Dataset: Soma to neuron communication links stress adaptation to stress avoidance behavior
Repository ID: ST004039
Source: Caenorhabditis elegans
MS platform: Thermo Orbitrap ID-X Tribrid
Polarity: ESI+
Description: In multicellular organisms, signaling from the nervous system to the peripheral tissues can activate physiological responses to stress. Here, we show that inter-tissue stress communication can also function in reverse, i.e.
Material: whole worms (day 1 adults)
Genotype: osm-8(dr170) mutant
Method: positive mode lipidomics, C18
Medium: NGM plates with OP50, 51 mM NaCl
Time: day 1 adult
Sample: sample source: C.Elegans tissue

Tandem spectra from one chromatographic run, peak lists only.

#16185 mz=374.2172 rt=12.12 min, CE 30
52.0565:46 88.1119:100 174.9854:48 177.8954:61

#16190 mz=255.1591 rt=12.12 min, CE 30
50.1601:89 50.8122:100 97.0647:91

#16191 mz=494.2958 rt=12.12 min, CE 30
54.2451:81 59.0602:100 69.6807:81 95.4303:87 123.9628:86

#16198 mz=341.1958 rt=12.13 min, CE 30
65.3836:85 87.4159:99 91.1041:79 140.8760:81 223.9517:100

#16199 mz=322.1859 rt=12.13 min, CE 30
50.5469:75 56.8199:100 79.6936:81 102.4648:78

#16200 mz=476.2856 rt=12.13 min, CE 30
57.7894:49 59.0604:85 88.1118:100 118.2767:46 125.6006:49 184.0965:55

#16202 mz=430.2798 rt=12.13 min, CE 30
54.9510:30 65.9324:30 88.1122:100 141.0049:31 227.7961:36 277.1865:32

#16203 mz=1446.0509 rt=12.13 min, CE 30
192.9713:19 333.3597:19 563.5052:81 601.5211:100

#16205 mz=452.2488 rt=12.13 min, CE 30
88.1119:80 89.0595:100 118.8297:67

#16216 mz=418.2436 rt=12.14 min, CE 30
59.0601:29 88.1121:100 102.1275:31 121.1026:30 200.7710:31 259.1607:26 266.1602:25 371.7428:34

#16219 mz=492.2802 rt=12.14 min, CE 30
88.1118:51 91.9304:34 102.1276:100 111.1186:38 233.9172:37 327.7127:37 341.7162:37

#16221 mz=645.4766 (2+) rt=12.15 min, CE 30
232.5751:14 248.2107:14 284.1861:27 340.3212:100 341.3197:18 485.2849:18 495.0229:16 534.8994:14 645.4755:55

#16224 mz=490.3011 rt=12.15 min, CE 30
88.1120:100 102.1283:39 123.0801:35 128.9185:35

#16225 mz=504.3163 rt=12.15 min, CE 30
59.0603:49 78.9346:35 88.1119:100 133.1456:40 244.7913:34 273.9798:39

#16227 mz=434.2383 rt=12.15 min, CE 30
59.0605:31 74.0965:33 74.9821:28 88.1121:100 97.0644:44 166.8393:31 269.1239:29

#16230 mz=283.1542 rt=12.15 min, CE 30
57.0391:95 57.9095:100 58.9571:85 96.9884:88 138.1015:71

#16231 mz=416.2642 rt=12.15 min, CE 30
82.4905:34 88.1119:100 93.8070:31 388.9369:31

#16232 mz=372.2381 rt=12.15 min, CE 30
51.3807:28 52.1418:26 55.0983:30 58.4558:26 88.1119:100 109.9969:25 114.1079:26 213.3325:25

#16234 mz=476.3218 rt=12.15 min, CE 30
53.0044:68 88.1120:100 102.1274:91 110.0187:66 243.8310:66 412.6967:96

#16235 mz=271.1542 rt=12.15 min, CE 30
60.0768:88 66.0418:82 87.9238:100 210.5940:82 228.4382:91

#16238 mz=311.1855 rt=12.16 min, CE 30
73.4325:73 85.9173:71 161.6976:77 205.2927:72 258.2331:100

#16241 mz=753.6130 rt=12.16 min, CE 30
86.0963:3 184.0733:100

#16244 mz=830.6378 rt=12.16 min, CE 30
98.8803:6 184.0729:100 330.3776:6 647.5022:12

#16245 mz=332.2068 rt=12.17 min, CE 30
87.3586:47 87.6938:49 88.1120:100 118.2191:46 218.0892:43

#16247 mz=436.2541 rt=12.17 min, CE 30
68.7329:11 139.2251:9 149.0232:100 167.0347:22

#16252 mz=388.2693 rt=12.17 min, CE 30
88.1118:100 116.1729:23 129.4115:16 380.2109:17

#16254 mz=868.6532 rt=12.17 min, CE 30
184.0733:100 190.1604:14 468.9059:14 567.1496:14 865.9420:14

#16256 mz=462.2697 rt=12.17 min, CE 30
59.0604:32 67.5796:32 88.1121:100 102.1277:54 226.3872:29

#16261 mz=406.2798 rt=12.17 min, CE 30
82.9744:42 84.4154:42 88.1119:100 97.6652:38 99.9615:51 156.6192:49 263.5887:43

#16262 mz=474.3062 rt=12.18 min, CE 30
59.0604:32 88.1121:100 97.0642:28 191.8038:36 210.0420:29 241.2945:31 271.9278:41

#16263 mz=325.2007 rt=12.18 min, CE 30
50.1029:83 71.1925:100 94.2537:97 102.2649:89 107.7368:91 123.0807:100 172.0145:79 174.9881:84

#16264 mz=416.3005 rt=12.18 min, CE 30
58.7834:28 67.3344:30 88.1120:100 102.8196:25 206.4108:30 330.7514:27

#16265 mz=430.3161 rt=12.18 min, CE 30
51.9629:41 59.0606:49 88.1119:100 102.1279:66 131.1250:40 165.0371:48 177.8533:41 235.2186:47 303.1491:37

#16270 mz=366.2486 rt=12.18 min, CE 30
319.4733:100

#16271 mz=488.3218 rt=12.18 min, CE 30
58.8193:26 59.0603:31 82.3202:29 88.1119:100 91.3438:24 477.2378:30

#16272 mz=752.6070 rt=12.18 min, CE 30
86.0966:3 184.0730:100

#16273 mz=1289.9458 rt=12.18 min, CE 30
226.9686:13 340.3216:53 385.2713:25 467.3459:14 1289.9530:100

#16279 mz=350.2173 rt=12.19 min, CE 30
59.3558:100 61.1297:97 82.4323:99 113.0608:99 144.0806:97

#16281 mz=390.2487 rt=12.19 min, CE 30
54.9238:10 88.1114:18 149.0231:100 167.0335:9

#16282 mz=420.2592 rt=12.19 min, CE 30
64.9777:90 88.1119:100 113.0599:81 160.9032:73

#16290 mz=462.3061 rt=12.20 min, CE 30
59.0603:41 88.1120:100 97.0645:36 99.0440:47 102.1278:77 199.0683:31 214.1479:42 286.2156:32 358.8510:38

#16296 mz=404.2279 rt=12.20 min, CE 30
73.1151:35 76.4667:39 88.1120:100 315.3202:34

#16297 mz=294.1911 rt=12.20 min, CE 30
50.8081:83 68.7906:82 68.9044:84 84.2537:81 135.2907:91 221.1135:100

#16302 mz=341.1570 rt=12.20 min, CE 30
51.1585:56 58.3156:76 58.6222:61 67.5842:64 70.6428:50 95.1015:59 168.1960:58 341.1569:100

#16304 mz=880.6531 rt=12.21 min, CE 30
125.9342:59 184.0738:100 397.2387:66 487.7448:58

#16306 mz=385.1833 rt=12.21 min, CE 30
88.1120:100 92.1190:43 109.0644:78

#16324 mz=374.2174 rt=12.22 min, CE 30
59.0603:52 74.0963:63 88.1119:100 213.1138:55

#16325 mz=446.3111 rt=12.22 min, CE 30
59.0604:27 88.1118:100 101.8293:21 178.0482:20

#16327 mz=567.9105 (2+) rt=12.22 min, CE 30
123.1170:48 284.1858:23 311.2950:24 367.3087:36 368.3506:93 467.8572:100 468.3575:57 485.2859:40 567.9125:51 685.3900:27

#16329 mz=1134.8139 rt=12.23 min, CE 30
123.1170:26 202.1082:16 284.1844:56 285.1809:21 311.2941:12 368.3532:100 485.2848:27 651.5299:12 733.6077:16 1134.8143:73

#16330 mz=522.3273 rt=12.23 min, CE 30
56.1281:33 61.5709:28 88.1120:100 97.0650:35 114.3354:33 140.5123:35 195.8476:31 285.4615:26

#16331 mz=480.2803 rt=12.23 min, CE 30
53.0161:97 118.0002:89 118.0580:93 326.2273:100 335.9160:94 446.7207:85

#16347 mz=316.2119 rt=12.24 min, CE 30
88.1118:100 111.0439:54 193.1221:48 316.2134:58

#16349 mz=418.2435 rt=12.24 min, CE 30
58.0807:28 63.9844:30 88.1119:100 98.8780:33 99.0442:31 189.8044:29 283.8464:25 393.1056:26

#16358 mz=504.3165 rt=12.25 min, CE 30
59.0604:56 73.9569:35 88.1122:100 89.9224:39 97.0641:35 102.1271:33 198.9193:37 469.8075:34

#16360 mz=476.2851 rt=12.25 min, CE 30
59.0604:100 88.1120:71 228.7896:42 374.2492:44 436.8600:44

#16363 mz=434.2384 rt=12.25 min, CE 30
87.9456:33 88.1120:100 97.0642:42 204.0830:31 371.0423:35

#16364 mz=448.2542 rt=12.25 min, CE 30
88.1121:100 431.3215:16

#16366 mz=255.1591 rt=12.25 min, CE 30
72.2581:98 78.3685:98 139.0747:100

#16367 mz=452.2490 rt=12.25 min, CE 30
97.0819:81 133.0856:100 239.1506:88 391.7604:86

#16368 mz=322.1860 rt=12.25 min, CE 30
57.9010:82 160.7434:100

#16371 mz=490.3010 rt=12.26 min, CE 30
59.0603:42 88.1120:100 213.7997:27 293.1585:30 341.3752:28

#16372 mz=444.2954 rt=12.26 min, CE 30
59.0605:31 80.0859:28 88.1121:100 102.1277:35 329.1612:32 353.3352:31

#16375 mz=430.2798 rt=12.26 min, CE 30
88.1120:100 89.0295:27 97.0646:23 307.1821:23

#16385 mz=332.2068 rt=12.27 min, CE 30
88.1124:100 163.8175:59 169.0874:60 173.9178:47

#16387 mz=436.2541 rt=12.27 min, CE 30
54.1873:14 149.0235:100 167.0338:26 175.9038:14 224.4410:13

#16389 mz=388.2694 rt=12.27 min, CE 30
81.0091:13 88.1118:100 169.0885:18 303.9858:15

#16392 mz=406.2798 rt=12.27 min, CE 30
88.1120:100 216.8640:43 268.1257:39 310.0910:48

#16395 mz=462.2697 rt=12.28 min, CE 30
82.9844:46 88.1120:100 101.9303:43 277.0428:42

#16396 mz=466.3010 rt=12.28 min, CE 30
75.0006:25 210.2201:26 254.1347:27 261.1100:23 283.2622:100

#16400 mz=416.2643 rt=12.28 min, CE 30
51.3091:35 62.3106:31 82.5747:33 88.1121:100 340.0721:34 377.2654:32

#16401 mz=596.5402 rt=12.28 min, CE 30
137.6087:100 149.3427:98 191.1975:95 498.6986:98

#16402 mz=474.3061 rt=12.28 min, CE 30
59.0604:80 88.1118:100 253.0838:54 396.2220:55

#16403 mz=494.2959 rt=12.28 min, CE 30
59.0602:100 76.0534:71 111.0243:75 164.8764:76

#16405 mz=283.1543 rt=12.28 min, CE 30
51.2350:91 66.9455:100 87.2058:72 89.4123:83 100.9886:86

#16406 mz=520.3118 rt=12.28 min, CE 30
143.3823:81 149.2499:89 194.8419:100 459.0759:87

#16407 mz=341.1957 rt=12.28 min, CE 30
51.0186:77 87.8774:85 122.0359:79 132.8815:78 312.8296:100

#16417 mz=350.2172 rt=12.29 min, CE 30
81.4264:86 83.8104:88 87.1718:100 276.5900:91 347.0291:98

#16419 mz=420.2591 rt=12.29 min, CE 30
54.0094:89 59.0601:100 140.0265:95 416.2624:93

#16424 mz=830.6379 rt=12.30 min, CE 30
184.0731:100 772.5797:8

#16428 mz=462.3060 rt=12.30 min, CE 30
88.1122:100 97.0649:76 99.0438:81 160.8300:58 282.7901:61 302.6821:75 312.3751:73 397.1054:66 424.3288:65

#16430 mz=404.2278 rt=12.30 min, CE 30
81.9059:76 88.1117:92 120.1120:84 123.0821:100 133.9841:94 302.8530:84

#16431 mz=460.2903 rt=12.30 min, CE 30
59.0605:49 88.1120:100 159.0645:69 191.8793:55 383.3159:53 450.6701:49

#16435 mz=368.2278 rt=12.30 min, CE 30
54.4783:98 58.1056:100 60.0311:91 87.5124:95

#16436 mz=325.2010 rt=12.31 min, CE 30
63.8722:100 84.4976:81 125.1928:76 144.0642:73 289.2157:84

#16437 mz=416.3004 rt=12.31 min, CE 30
88.1119:100 119.0850:39 133.1503:42 207.1841:43

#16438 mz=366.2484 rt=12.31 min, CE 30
53.4826:92 56.2959:77 60.1275:85 65.9619:69 75.9028:100 128.1936:85 303.4790:78 345.6732:73

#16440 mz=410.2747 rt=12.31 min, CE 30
63.6575:100 143.9240:83 272.3156:78 378.3771:96

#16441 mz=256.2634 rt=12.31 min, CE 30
52.3005:19 71.4624:18 95.4512:18 111.0441:26 121.3731:19 134.3720:19 151.9058:19 216.3240:21 256.2631:100

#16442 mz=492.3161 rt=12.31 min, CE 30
53.0623:100 75.6181:96 97.6204:87 155.5848:90 162.3589:92 164.3536:86

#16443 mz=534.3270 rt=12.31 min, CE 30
57.4123:100 75.7523:70 83.6076:78 162.9008:86 204.4059:74 372.2042:80

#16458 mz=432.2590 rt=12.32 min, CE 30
74.0960:30 88.1120:100 159.0648:27

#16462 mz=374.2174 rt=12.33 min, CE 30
88.1122:100 109.0649:78 258.1321:85 289.1838:79

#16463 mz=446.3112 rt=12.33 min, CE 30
52.9207:57 80.9935:57 88.1123:100 131.0743:56 165.2056:65 206.1710:58 328.2618:59

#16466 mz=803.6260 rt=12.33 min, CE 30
102.2276:8 184.0730:100

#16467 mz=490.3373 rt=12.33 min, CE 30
58.0764:58 64.1520:54 88.1117:100 109.7853:50 155.1672:49 377.5287:44 377.5925:56

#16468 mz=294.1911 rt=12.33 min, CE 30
63.5181:86 68.3827:96 72.0007:85 75.1231:100 115.9205:88 143.7687:91 177.1246:84

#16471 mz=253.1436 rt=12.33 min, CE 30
60.2866:100 64.7800:89 78.3083:92 87.6250:89 126.6603:82

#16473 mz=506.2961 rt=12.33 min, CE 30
88.1119:100 99.0436:50 220.8076:58 291.1011:51 389.0630:56 442.2676:49

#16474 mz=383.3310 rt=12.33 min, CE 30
115.0758:23 182.7805:21 274.9956:20 320.0508:22 383.3317:100
